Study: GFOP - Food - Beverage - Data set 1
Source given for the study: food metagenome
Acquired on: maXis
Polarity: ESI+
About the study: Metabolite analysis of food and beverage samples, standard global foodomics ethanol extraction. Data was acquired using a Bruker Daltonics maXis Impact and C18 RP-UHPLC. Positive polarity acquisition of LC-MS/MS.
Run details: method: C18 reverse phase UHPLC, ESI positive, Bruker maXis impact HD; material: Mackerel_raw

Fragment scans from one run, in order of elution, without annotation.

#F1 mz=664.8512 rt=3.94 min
[(70.0670, 4);(169.1354, 19);(197.1286, 16);(235.1169, 6);(244.1296, 24);(268.1657, 12);(348.2045, 4);(403.1928, 5);(540.0151, 7);(543.2949, 5);(622.0297, 100);(623.0265, 9);(664.8504, 5)]

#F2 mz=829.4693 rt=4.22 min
[(86.0976, 3);(183.1496, 14);(211.1461, 17);(217.0828, 3);(233.1521, 3);(260.1235, 5);(270.1081, 12);(288.1203, 77);(289.1234, 10);(312.1870, 4);(330.2037, 46);(331.2047, 7);(359.1904, 8);(360.1919, 3);(387.1883, 100);(388.1904, 19);(389.2042, 3);(443.2922, 11);(500.2718, 37);(501.2710, 11);(622.0278, 4)]

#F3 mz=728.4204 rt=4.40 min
[(181.0599, 3);(199.0714, 8);(217.0803, 4);(229.1549, 28);(242.1153, 8);(260.1241, 6);(270.1087, 31);(271.1121, 4);(288.0798, 5);(288.1190, 100);(289.1187, 16);(342.2390, 11);(359.1968, 7);(387.1299, 3);(387.1885, 94);(388.1917, 28);(389.1974, 3);(500.2709, 17);(501.2690, 5)]

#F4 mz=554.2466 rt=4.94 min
[(148.0044, 3);(395.2532, 1);(413.2646, 2);(414.2784, 1);(484.2496, 3);(485.2550, 1);(492.2338, 1);(500.2178, 1);(502.1981, 1);(502.2577, 3);(518.2286, 2);(520.2710, 2);(536.2338, 13);(537.2387, 3);(538.2824, 2);(554.2465, 100)]

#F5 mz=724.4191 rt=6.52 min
[(130.0506, 14);(131.0455, 6);(145.0617, 2);(149.0388, 4);(160.0056, 2);(177.0331, 100);(178.0340, 9);(179.0285, 7);(231.0420, 9);(288.0650, 13);(306.0768, 22);(307.0794, 4);(363.3039, 7);(381.3148, 9);(393.2567, 2);(395.2753, 10);(396.2809, 4);(413.2857, 8);(414.2827, 2);(456.3264, 3);(541.3464, 2);(559.3527, 4);(560.3498, 2);(613.3672, 3);(670.3967, 4);(688.4113, 3);(689.4079, 3)]

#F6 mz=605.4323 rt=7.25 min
[(127.0314, 7);(128.0418, 5);(184.0731, 100);(185.0778, 8);(216.0832, 11);(342.3136, 3);(350.1618, 3);(423.3109, 16);(424.3140, 3)]

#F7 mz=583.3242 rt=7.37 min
[(98.9843, 18);(155.0102, 100);(156.0146, 5);(184.0729, 83);(185.0782, 7);(267.2722, 10);(317.0621, 5);(341.3046, 29);(342.3103, 9);(421.2677, 10);(429.3182, 5);(558.0052, 12);(565.3113, 5);(581.3690, 8)]

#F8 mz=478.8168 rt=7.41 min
[(125.0002, 8);(127.0328, 5);(128.0395, 3);(141.0494, 4);(184.0733, 100);(185.0764, 3);(193.1595, 12);(202.0638, 24);(275.1522, 4)]

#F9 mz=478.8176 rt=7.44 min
[(86.0975, 5);(124.9997, 10);(127.0319, 5);(128.0415, 3);(141.0503, 3);(184.0734, 100);(185.0797, 6);(193.1574, 13);(202.0639, 21);(203.0666, 3);(257.1434, 6);(275.1528, 12);(341.3087, 5)]

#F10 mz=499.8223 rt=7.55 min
[(86.0965, 2);(125.0000, 8);(141.0492, 2);(156.0589, 2);(184.0736, 100);(185.0778, 5);(193.1584, 19);(194.1610, 2);(202.0636, 6);(244.0748, 23);(245.0769, 2)]

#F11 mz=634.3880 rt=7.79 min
[(109.0659, 3);(111.0796, 3);(127.0325, 25);(128.0397, 3);(135.0800, 35);(136.0848, 4);(139.0323, 11);(141.0477, 4);(153.0905, 5);(156.0597, 12);(158.0756, 4);(184.0302, 16);(184.0722, 6);(185.0352, 5);(198.0685, 11);(200.0505, 5);(200.0838, 2);(202.0639, 23);(203.0661, 3);(212.1022, 2);(224.0480, 3);(226.0637, 3);(242.0622, 3);(243.0660, 14);(244.0214, 3);(244.0750, 100);(245.0780, 13);(246.0725, 4);(336.1373, 16);(337.1417, 3);(378.1479, 70);(379.1498, 16);(380.1502, 3);(396.1557, 5);(634.3876, 36)]

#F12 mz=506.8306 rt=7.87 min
[(104.1079, 10);(124.9980, 7);(184.0731, 100);(185.0768, 8);(193.1610, 11);(202.0676, 9);(244.0756, 20)]

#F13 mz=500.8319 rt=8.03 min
[(86.0950, 4);(124.9985, 7);(184.0729, 100);(185.0775, 12);(202.0621, 6);(244.0788, 16);(246.0902, 4);(367.1934, 4)]

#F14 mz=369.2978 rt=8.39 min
[(124.9996, 7);(184.0742, 15);(367.1851, 7);(369.2988, 100)]

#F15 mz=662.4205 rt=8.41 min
[(111.0808, 3);(127.0316, 15);(135.0798, 20);(136.0824, 3);(139.0327, 7);(153.0900, 7);(156.0579, 14);(184.0304, 6);(184.0774, 8);(185.0404, 4);(198.0719, 11);(200.0462, 3);(202.0658, 18);(212.1014, 4);(242.0552, 4);(243.0672, 8);(244.0755, 100);(245.0772, 7);(246.0730, 4);(336.1397, 15);(337.1391, 4);(367.1959, 3);(378.1480, 78);(379.1503, 17);(380.1475, 6);(396.1543, 7);(622.0249, 5);(662.4163, 42)]

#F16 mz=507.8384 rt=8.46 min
[(124.9989, 6);(184.0735, 100);(202.0639, 8);(244.0756, 21);(282.2744, 5)]

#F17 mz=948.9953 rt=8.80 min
[(126.0541, 8);(127.0351, 3);(138.0539, 8);(144.0667, 12);(146.9838, 4);(168.0695, 4);(184.0748, 17);(186.0742, 30);(187.0780, 5);(188.0852, 4);(204.0870, 100);(205.0896, 8);(252.2697, 5);(264.2695, 35);(265.2728, 7);(274.0958, 14);(282.2801, 6);(292.1006, 10);(341.3085, 3);(366.1393, 26);(367.1499, 6);(407.1664, 27);(408.1703, 4);(474.4634, 8);(475.4578, 3);(492.4785, 42);(493.4801, 16);(494.4888, 5);(569.2156, 13);(570.2241, 5);(654.5323, 12);(655.5455, 4);(772.3052, 10);(773.3028, 5);(783.5673, 3);(946.5447, 3)]

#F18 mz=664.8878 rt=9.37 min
[(124.9993, 4);(126.0561, 7);(138.0545, 4);(144.0657, 7);(184.0737, 100);(185.0758, 11);(186.0760, 10);(197.0449, 3);(204.0862, 10);(252.2725, 3);(264.2682, 22);(265.2705, 5);(274.0931, 8);(282.2776, 5);(492.4777, 5);(493.4782, 2)]

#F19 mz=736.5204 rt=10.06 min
[(184.0735, 100);(185.0766, 6);(595.4724, 24);(596.4758, 11);(597.4803, 2);(736.5262, 7)]

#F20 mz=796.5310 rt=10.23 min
[(86.0984, 2);(146.9815, 26);(159.1147, 3);(184.0734, 100);(185.0759, 6);(311.2583, 4);(385.2738, 30);(386.2793, 10);(387.2802, 2);(412.2639, 6);(595.4734, 8);(596.4791, 3);(617.4544, 41);(618.4599, 10);(652.5380, 6);(655.5153, 4);(656.5141, 2);(741.4473, 27);(742.4498, 11)]

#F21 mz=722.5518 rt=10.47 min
[(97.1014, 5);(107.0866, 2);(109.1003, 1);(111.1152, 3);(121.1024, 1);(125.1321, 1);(131.0840, 2);(135.1192, 2);(145.1016, 1);(161.1331, 1);(171.1158, 1);(184.0735, 15);(185.0757, 2);(238.2517, 1);(251.2359, 2);(277.2477, 1);(279.2687, 1);(328.2653, 5);(336.2331, 2);(359.2574, 4);(360.2628, 2);(385.2743, 17);(386.2781, 5);(578.5527, 2);(579.4728, 2);(580.5324, 1);(581.4916, 37);(582.4958, 14);(583.4976, 4);(719.4873, 1);(720.4886, 2);(722.5541, 100)]

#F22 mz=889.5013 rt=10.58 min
[(120.9663, 5);(184.0739, 59);(185.0795, 2);(195.0046, 2);(385.2743, 29);(386.2767, 10);(407.2563, 24);(408.2603, 9);(487.2229, 3);(505.2328, 100);(506.2360, 26);(507.2410, 5);(889.4999, 13)]

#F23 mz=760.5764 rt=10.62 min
[(164.0086, 4);(184.0735, 100);(185.0760, 6);(265.2520, 3);(328.2635, 4);(339.2891, 16);(340.2925, 2);(619.4689, 6);(620.4739, 2);(623.5038, 66);(624.5065, 17);(717.4470, 3);(760.5755, 7)]

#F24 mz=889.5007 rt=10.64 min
[(120.9660, 3);(184.0739, 30);(385.2743, 24);(386.2785, 7);(407.2557, 24);(408.2581, 6);(487.2229, 2);(505.2334, 100);(506.2363, 26);(507.2370, 4);(889.4980, 13)]

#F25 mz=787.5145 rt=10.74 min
[(86.0973, 3);(120.9658, 17);(146.9825, 6);(164.0074, 36);(182.0190, 3);(184.0737, 100);(185.0765, 12);(186.0757, 3);(265.2544, 2);(339.2913, 6);(441.2420, 2);(461.2055, 4);(601.4600, 5);(602.4693, 2);(605.4503, 2);(623.5023, 15);(624.5074, 7);(645.4863, 52);(646.4874, 23);(647.4944, 7);(648.5048, 3);(649.5202, 10);(650.5225, 4);(663.4921, 4);(725.4512, 8);(726.4502, 6);(727.4653, 3);(743.4614, 27);(744.4697, 14);(745.4603, 3);(784.5285, 5);(785.5236, 3);(787.5085, 20)]

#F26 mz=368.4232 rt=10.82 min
[(159.1141, 5);(324.3268, 16);(368.4256, 100)]

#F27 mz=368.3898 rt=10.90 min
[(88.0763, 4);(102.0912, 4);(324.3299, 9);(368.3896, 100)]

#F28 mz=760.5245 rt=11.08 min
[(95.0865, 2);(131.0849, 2);(145.1038, 2);(147.1178, 2);(164.0087, 3);(184.0730, 50);(185.0770, 4);(239.2363, 3);(313.2773, 4);(339.2893, 5);(354.2825, 5);(376.2604, 3);(385.2765, 18);(386.2755, 5);(597.4889, 2);(619.4817, 4);(623.5040, 100);(624.5061, 19);(757.4868, 3);(758.6114, 3)]

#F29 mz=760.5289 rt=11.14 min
[(105.0703, 2);(145.1018, 2);(184.0738, 15);(239.2372, 4);(282.2794, 3);(313.2778, 3);(354.2812, 5);(376.2632, 2);(385.2744, 15);(386.2784, 4);(623.5040, 100);(624.5072, 28)]

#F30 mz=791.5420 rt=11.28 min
[(120.9658, 3);(135.1181, 2);(164.0078, 6);(184.0748, 7);(265.2551, 4);(339.2900, 5);(354.2778, 4);(385.2687, 2);(625.5122, 3);(646.4898, 4);(647.4948, 7);(649.5203, 100);(650.5229, 39);(651.5279, 12);(744.4649, 2);(745.4702, 3);(788.5156, 7);(789.5198, 3)]

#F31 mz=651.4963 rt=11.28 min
[(648.0983, 7);(648.7611, 5);(649.4772, 14);(651.4966, 100)]

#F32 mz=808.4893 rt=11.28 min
[(86.0976, 3);(120.9664, 10);(164.0073, 21);(167.9785, 5);(184.0734, 73);(185.0765, 8);(185.9915, 2);(301.2074, 2);(373.2137, 6);(415.2277, 2);(441.2182, 2);(459.2496, 3);(480.2494, 3);(487.2230, 8);(488.2203, 2);(509.2079, 2);(530.2634, 2);(552.2441, 6);(623.5007, 2);(649.5220, 15);(650.5214, 5);(671.4120, 2);(671.5015, 45);(672.5024, 15);(689.5059, 2);(769.4785, 26);(770.4799, 8);(771.5022, 2);(804.5499, 3);(805.5576, 6);(806.4933, 2);(806.5778, 3);(808.4860, 100)]

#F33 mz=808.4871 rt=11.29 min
[(120.9662, 9);(124.9992, 2);(145.9961, 3);(146.9834, 2);(164.0080, 29);(167.9802, 7);(176.9939, 2);(184.0733, 74);(185.0746, 8);(185.9896, 4);(186.0806, 2);(265.2527, 2);(301.2121, 3);(373.2141, 6);(415.2247, 2);(441.2346, 3);(480.2464, 3);(487.2217, 10);(488.2260, 3);(530.2717, 2);(552.2475, 6);(623.4959, 3);(624.5093, 2);(625.5046, 2);(649.5188, 20);(650.5220, 7);(671.5022, 54);(672.5027, 20);(689.5125, 2);(765.4529, 2);(769.4783, 27);(770.4811, 10);(804.5566, 2);(805.5535, 5);(806.5489, 2);(808.4872, 100)]

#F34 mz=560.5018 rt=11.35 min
[(559.4247, 2);(559.5185, 14);(560.5014, 100)]

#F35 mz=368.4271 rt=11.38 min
[(324.3267, 12);(368.4252, 100)]

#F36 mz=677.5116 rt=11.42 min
[(184.0734, 5);(675.4833, 3);(677.5117, 100)]

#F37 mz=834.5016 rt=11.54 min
[(167.9809, 4);(184.0735, 12);(185.9932, 4);(373.2173, 6);(441.2365, 3);(487.2205, 6);(488.2362, 3);(506.2666, 7);(552.2477, 7);(766.4805, 4);(832.6295, 17);(834.5025, 100)]

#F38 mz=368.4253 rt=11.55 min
[(324.3257, 12);(368.4253, 100)]

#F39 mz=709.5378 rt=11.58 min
[(708.4639, 5);(709.5368, 100)]

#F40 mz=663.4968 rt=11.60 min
[(313.2755, 7);(351.2307, 6);(663.4979, 100)]
